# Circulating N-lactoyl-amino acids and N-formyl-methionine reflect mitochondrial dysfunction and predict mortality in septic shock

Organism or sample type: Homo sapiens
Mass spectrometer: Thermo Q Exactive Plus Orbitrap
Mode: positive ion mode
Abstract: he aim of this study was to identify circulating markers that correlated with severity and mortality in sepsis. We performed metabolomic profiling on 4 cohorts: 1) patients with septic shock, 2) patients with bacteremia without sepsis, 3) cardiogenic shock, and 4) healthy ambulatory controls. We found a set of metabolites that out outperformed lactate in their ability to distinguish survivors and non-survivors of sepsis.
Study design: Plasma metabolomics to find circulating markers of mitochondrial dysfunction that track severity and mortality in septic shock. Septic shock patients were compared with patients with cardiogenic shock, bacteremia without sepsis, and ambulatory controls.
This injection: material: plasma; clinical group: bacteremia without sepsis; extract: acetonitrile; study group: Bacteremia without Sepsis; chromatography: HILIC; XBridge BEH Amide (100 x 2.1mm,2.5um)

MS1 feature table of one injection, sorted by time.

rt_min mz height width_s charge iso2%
3.87 175.108 9.4e4 9 - -
3.87 253.116 9.1e4 6 - -
3.87 381.079 9.0e4 11 - -
3.87 188.092 8.7e4 18 - -
3.87 203.091 7.5e4 8 - -
3.87 524.369 7.3e4 9 - -
3.87 343.006 7.0e4 7 - -
3.87 345.003 6.5e4 6 - -
3.87 218.103 6.2e4 6 - -
3.87 101.060 5.9e4 10 - -
3.87 364.142 5.9e4 10 - -
3.87 358.143 5.6e4 11 - -
3.87 250.079 5.3e4 6 - -
3.87 131.070 5.2e4 11 - -
3.87 185.081 5.0e4 7 - -
3.89 287.100 9.0e5 12 - -
3.89 80.948 5.9e5 14 - -
3.89 261.095 3.8e5 8 - -
3.89 245.096 3.7e5 5 - -
3.89 292.970 2.8e5 5 - -
3.89 248.076 2.6e5 8 - -
3.89 189.087 2.0e5 6 - -
3.89 217.068 1.5e5 9 - -
3.89 172.133 1.4e5 9 - -
3.89 172.072 9.8e4 15 - -
3.89 322.041 9.7e4 9 - -
3.89 222.076 9.6e4 6 - -
3.89 229.118 8.4e4 6 - -
3.89 169.053 7.8e4 7 - -
3.89 142.061 7.5e4 7 - -
3.89 129.102 7.1e4 9 - -
3.89 291.120 6.8e4 8 - -
3.89 263.139 6.6e4 8 - -
3.89 207.138 6.3e4 4 - -
3.89 97.040 6.3e4 20 - -
3.89 173.129 6.0e4 10 - -
3.89 131.082 5.2e4 15 - -
3.91 162.076 5.4e5 6 - -
3.91 162.058 2.3e5 8 - -
3.91 220.129 1.8e5 5 - -
